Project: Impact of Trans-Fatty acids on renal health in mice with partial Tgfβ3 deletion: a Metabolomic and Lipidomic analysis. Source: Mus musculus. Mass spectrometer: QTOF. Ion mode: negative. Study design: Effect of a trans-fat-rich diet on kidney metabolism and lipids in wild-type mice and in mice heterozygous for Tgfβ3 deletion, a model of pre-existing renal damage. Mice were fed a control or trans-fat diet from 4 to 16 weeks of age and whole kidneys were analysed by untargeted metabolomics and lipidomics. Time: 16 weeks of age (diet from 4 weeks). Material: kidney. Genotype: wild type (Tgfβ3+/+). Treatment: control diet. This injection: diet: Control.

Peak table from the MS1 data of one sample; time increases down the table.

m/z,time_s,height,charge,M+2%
404.798,2142,1.5e3,-,-
1358.303,2142,1.5e3,-,-
1113.435,2142,1.4e3,-,-
1358.363,2142,1.2e3,-,-
739.583,2142,1.2e3,-,-
701.652,2143,3.6e3,-,-
324.882,2143,3.1e3,-,-
332.793,2143,2.6e3,-,-
1140.438,2143,2.4e3,-,-
407.796,2143,2.1e3,-,-
278.801,2143,1.9e3,-,-
921.515,2143,1.8e3,-,-
1067.444,2143,1.6e3,-,-
421.797,2143,1.6e3,-,-
170.937,2143,1.5e3,-,-
482.721,2143,1.5e3,-,-
1216.370,2143,1.4e3,-,-
487.789,2143,1.3e3,-,-
1041.505,2143,1.2e3,-,-
1362.299,2143,1.0e3,-,-
294.870,2144,2.9e3,-,-
630.647,2144,2.0e3,-,-
782.645,2144,1.7e3,-,-
990.512,2144,1.7e3,-,-
633.719,2144,1.7e3,-,-
1214.434,2144,1.6e3,-,-
582.658,2144,1.5e3,1,-
741.582,2144,1.4e3,-,-
923.512,2144,1.2e3,-,-
1356.309,2144,1.2e3,-,-
634.716,2145,3.5e3,1,-
488.785,2145,2.7e3,-,-
852.578,2145,2.6e3,-,-
98.938,2145,2.5e3,-,-
559.718,2145,2.2e3,-,-
470.812,2145,2.0e3,-,-
887.513,2145,1.9e3,-,-
148.918,2145,1.4e3,-,-
851.583,2145,1.3e3,-,-
232.794,2145,1.1e3,-,-
200.804,2145,1.0e3,-,-
214.926,2146,3.2e3,-,-
924.578,2146,2.5e3,-,-
264.865,2146,2.3e3,-,-
214.803,2146,1.7e3,-,-
158.882,2146,1.4e3,-,-
1290.368,2146,1.3e3,-,-
291.803,2147,3.2e3,-,-
521.723,2147,1.9e3,-,-
326.877,2147,1.4e3,-,-
130.930,2148,3.0e3,-,-
335.866,2148,2.0e3,-,-
667.654,2148,1.9e3,-,-
292.801,2148,1.3e3,-,-
708.645,2148,1.3e3,-,-
234.864,2148,1.2e3,-,-
434.734,2148,1.0e3,-,-
176.862,2149,1.7e3,-,-
218.812,2149,1.6e3,-,-
1434.300,2149,1.2e3,-,-
320.803,2150,3.6e3,-,-
323.884,2150,2.2e3,-,-
485.793,2150,2.2e3,-,-
636.714,2150,1.7e3,-,-
745.578,2150,1.4e3,-,-
978.522,2150,1.3e3,-,-
250.858,2150,1.2e3,-,-
587.738,2150,1.0e3,-,-
128.892,2151,3.4e3,-,-
160.864,2151,1.5e3,-,-
375.792,2151,1.5e3,-,-
778.578,2151,1.4e3,-,-
676.649,2151,1.4e3,-,-
86.939,2151,1.1e3,-,-
762.670,2152,2.4e3,-,-
234.809,2152,1.8e3,-,-
378.742,2152,1.6e3,-,-
692.666,2152,1.1e3,-,-
248.789,2152,1.1e3,-,-
422.735,2153,2.2e3,-,-
250.841,2153,1.2e3,-,-
854.575,2154,1.6e3,-,-
918.577,2154,1.5e3,-,-
1360.336,2154,1.0e3,-,-
675.646,2155,2.8e3,-,-
807.596,2155,1.7e3,-,-
338.785,2156,1.5e3,-,-
685.677,2156,1.2e3,-,-
288.728,2156,1.2e3,-,-
230.799,2158,2.1e3,-,-
322.792,2158,1.6e3,-,-
581.653,2159,1.4e3,-,-
348.734,2159,1.2e3,-,-
1284.353,2159,1.1e3,-,-
380.792,2159,1.0e3,-,-
158.869,2160,2.4e3,-,-
202.859,2161,2.6e3,-,-
622.709,2162,1.2e3,-,-
274.733,2163,1.4e3,-,-
250.857,2163,1.2e3,-,-
